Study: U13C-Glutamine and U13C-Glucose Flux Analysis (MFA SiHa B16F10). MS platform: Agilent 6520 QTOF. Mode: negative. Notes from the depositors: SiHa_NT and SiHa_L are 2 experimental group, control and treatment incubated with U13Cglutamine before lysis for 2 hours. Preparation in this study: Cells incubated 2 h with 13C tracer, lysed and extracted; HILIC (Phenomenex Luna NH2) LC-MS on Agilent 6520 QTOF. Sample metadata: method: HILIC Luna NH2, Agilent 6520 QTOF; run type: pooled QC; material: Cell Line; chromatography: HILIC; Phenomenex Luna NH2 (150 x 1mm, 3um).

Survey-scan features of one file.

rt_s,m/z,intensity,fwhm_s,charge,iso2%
984,233.047,1.6e3,8,-,-
984,631.029,1.5e3,5,-,-
984,429.092,1.2e3,11,-,-
985,282.029,4.1e3,5,2,-
985,171.011,3.2e3,8,-,-
985,255.118,2.8e3,7,-,-
985,333.094,2.5e3,13,1,-
985,215.978,2.1e3,9,-,-
985,529.052,1.4e3,25,-,-
986,254.966,2.7e3,25,-,-
986,338.902,2.0e3,29,-,-
986,440.878,1.9e3,20,-,-
986,684.047,1.3e3,18,-,-
986,211.080,1.3e3,14,-,-
986,265.149,1.2e3,10,-,-
986,447.277,1.2e3,32,-,-
986,312.996,1.2e3,30,-,-
986,429.087,1.2e3,6,-,-
987,616.102,2.4e3,8,-,-
987,273.039,2.3e3,16,-,-
987,684.054,1.4e3,16,-,-
987,710.047,1.3e3,18,-,-
987,389.986,1.3e3,12,-,-
988,171.008,2.5e3,10,-,-
988,603.004,2.3e3,10,-,-
988,234.032,2.1e3,21,-,-
988,275.105,1.5e3,6,-,-
988,384.991,1.4e3,13,-,-
988,137.936,1.2e3,11,-,-
989,282.027,2.3e3,7,-,-
990,523.048,3.1e3,15,-,-
990,431.058,1.7e3,9,-,-
991,291.021,2.2e3,15,-,-
991,296.920,1.6e3,12,-,-
991,255.234,1.2e3,13,-,-
992,356.991,1.6e3,11,-,-
992,312.990,1.5e3,15,-,-
992,138.982,1.3e3,15,-,-
992,260.875,1.2e3,11,-,-
993,350.839,3.5e3,11,1,-
993,308.883,1.8e3,14,-,-
993,374.865,1.6e3,14,-,-
993,426.883,1.2e3,17,-,-
994,156.946,3.7e3,7,-,-
994,330.885,3.3e3,14,-,-
994,134.918,2.3e3,15,-,-
994,314.889,2.3e3,18,-,-
995,216.913,2.8e3,9,-,-
995,236.912,2.7e3,23,-,-
995,276.880,2.0e3,12,-,-
995,370.871,2.0e3,15,1,-
996,348.906,3.7e3,15,1,-
996,289.041,3.1e3,17,-,-
996,289.950,1.7e3,14,-,-
996,405.036,1.4e3,6,-,-
996,363.010,1.2e3,13,-,-
997,248.975,4.1e3,78,-,-
997,198.957,3.8e3,13,-,-
997,214.921,2.2e3,21,-,-
997,271.100,2.0e3,52,-,-
997,420.995,1.6e3,13,-,-
997,257.929,1.4e3,34,-,-
997,197.959,1.3e3,7,-,-
997,275.896,1.3e3,14,-,-
998,287.955,4.2e3,9,-,-
998,350.843,3.1e3,16,-,-
998,290.947,1.9e3,8,-,-
998,196.915,1.4e3,11,-,-
998,192.958,1.4e3,17,-,-
999,296.059,2.1e3,20,-,-
999,365.933,1.6e3,12,-,-
999,336.996,1.5e3,11,-,-
999,188.962,1.5e3,5,-,-
999,272.879,1.4e3,12,-,-
1000,322.046,2.9e3,15,-,-
1000,390.832,2.1e3,18,-,-
1000,338.067,2.1e3,14,-,-
1000,478.988,1.5e3,15,-,-
1000,482.102,1.3e3,19,-,-
1001,118.945,2.8e3,6,-,-
1001,275.098,2.2e3,14,-,-
1001,386.034,2.0e3,16,-,-
1001,285.044,1.9e3,8,-,-
1001,266.940,1.6e3,13,-,-
1001,200.987,1.5e3,6,-,-
1001,330.990,1.4e3,10,-,-
1001,327.958,1.3e3,13,-,-
1001,329.054,1.2e3,14,-,-
1001,171.069,1.2e3,10,-,-
1002,354.047,3.5e3,25,-,-
1002,401.009,2.9e3,15,-,-
1002,351.074,2.7e3,19,-,-
1002,338.898,2.6e3,30,-,-
1002,195.033,1.6e3,9,-,-
1002,344.029,1.5e3,21,-,-
1002,330.055,1.3e3,23,-,-
1002,122.028,1.2e3,13,-,-
1003,233.046,1.8e3,7,-,-
1003,193.055,1.7e3,32,-,-
1003,414.872,1.6e3,17,-,-
1003,88.990,1.4e3,12,-,-
1003,188.953,1.4e3,6,-,-
1003,208.072,1.3e3,15,-,-
1004,424.035,2.1e3,15,-,-
1004,401.075,1.9e3,20,-,-
1004,204.913,1.7e3,9,-,-
1004,398.865,1.5e3,22,-,-
1004,502.009,1.5e3,13,-,-
1004,447.275,1.4e3,130,-,-
1004,311.097,1.3e3,14,-,-
1004,276.886,1.3e3,13,-,-
1004,247.054,1.3e3,9,-,-
1004,259.920,1.2e3,11,-,-
1005,502.013,1.6e3,11,-,-
1005,380.905,1.6e3,61,-,-
1005,390.839,1.5e3,4,-,-
1005,395.871,1.4e3,7,-,-
1006,121.032,3.9e3,17,-,-
1006,176.985,3.8e3,65,-,-
1006,254.961,2.7e3,38,-,-
1006,264.015,1.8e3,9,-,-
1006,368.038,1.5e3,20,-,-
1006,475.305,1.3e3,70,-,-
1006,145.016,1.3e3,10,-,-
1007,200.990,1.5e3,9,-,-
1007,196.927,1.3e3,10,-,-
1007,188.904,1.2e3,14,-,-
1008,165.021,3.5e3,14,-,-
1008,134.974,2.2e3,46,-,-
1008,414.876,1.5e3,13,-,-
1009,236.026,3.2e3,25,-,-
1009,145.019,1.7e3,9,-,-
1009,473.292,1.2e3,78,-,-
1010,242.874,2.5e3,15,-,-
1010,233.049,2.0e3,27,-,-
1010,196.998,1.5e3,17,-,-
1010,146.034,1.5e3,51,-,-
1010,289.061,1.3e3,13,-,-
1010,283.266,1.2e3,45,-,-
1011,236.874,2.6e3,14,-,-
1011,162.895,1.6e3,16,-,-
1011,330.887,1.2e3,8,-,-
1012,238.874,3.7e3,18,-,-
1012,286.914,3.5e3,25,1,-
1012,234.875,3.2e3,14,-,-
1012,239.873,2.3e3,16,-,-
1012,318.858,2.2e3,7,-,-
1012,214.914,2.2e3,8,-,-
1012,314.869,1.4e3,8,-,-
1012,317.854,1.3e3,10,-,-
1013,237.873,3.3e3,17,-,-
1013,233.047,2.1e3,83,-,-
1013,316.860,1.8e3,8,-,-
1013,196.995,1.8e3,17,-,-
1013,220.889,1.8e3,35,-,-
1013,156.900,1.3e3,17,-,-
1014,254.904,3.0e3,10,-,-
1014,176.931,2.8e3,22,-,-
1014,188.942,1.4e3,13,-,-
1014,364.891,1.2e3,18,-,-
1015,212.914,2.0e3,31,-,-
1015,177.038,2.0e3,20,-,-
1015,186.975,1.8e3,44,-,-
1015,208.073,1.5e3,26,-,-
1015,160.895,1.4e3,18,-,-
1015,256.961,1.2e3,36,-,-
1016,315.853,1.5e3,15,-,-
1016,432.264,1.5e3,80,-,-
1017,270.883,4.3e3,40,1,-
1017,98.954,2.4e3,123,-,-
1017,358.882,1.3e3,88,-,-
1017,211.079,1.2e3,26,-,-
1017,159.897,1.2e3,14,-,-
1017,587.310,1.2e3,12,-,-
1018,254.909,2.1e3,4,-,-
1019,174.060,2.1e3,17,-,-
1019,150.943,1.5e3,23,-,-
1020,285.049,2.0e3,27,-,-
1021,208.936,3.1e3,33,-,-
1021,414.867,1.8e3,7,-,-
1021,193.059,1.7e3,10,-,-
1021,275.108,1.6e3,27,-,-
1021,588.077,1.6e3,22,-,-
1021,693.064,1.5e3,25,-,-
1021,559.278,1.2e3,19,-,-
1021,587.302,1.2e3,22,-,-
1022,671.083,3.1e3,24,1,-
1022,192.071,1.6e3,44,-,-
1022,247.053,1.4e3,9,-,-
1022,259.922,1.3e3,21,-,-
1023,449.185,3.6e3,16,2,-
1023,141.018,3.0e3,146,-,-
1023,214.920,2.4e3,9,-,-
1023,650.103,2.3e3,22,-,-
1023,304.064,1.9e3,30,-,-
1023,285.097,1.8e3,5,-,-
1023,133.010,1.4e3,11,-,-
1023,371.871,1.2e3,42,-,-
1024,651.104,2.8e3,23,-,-
1024,655.110,2.5e3,21,1,33
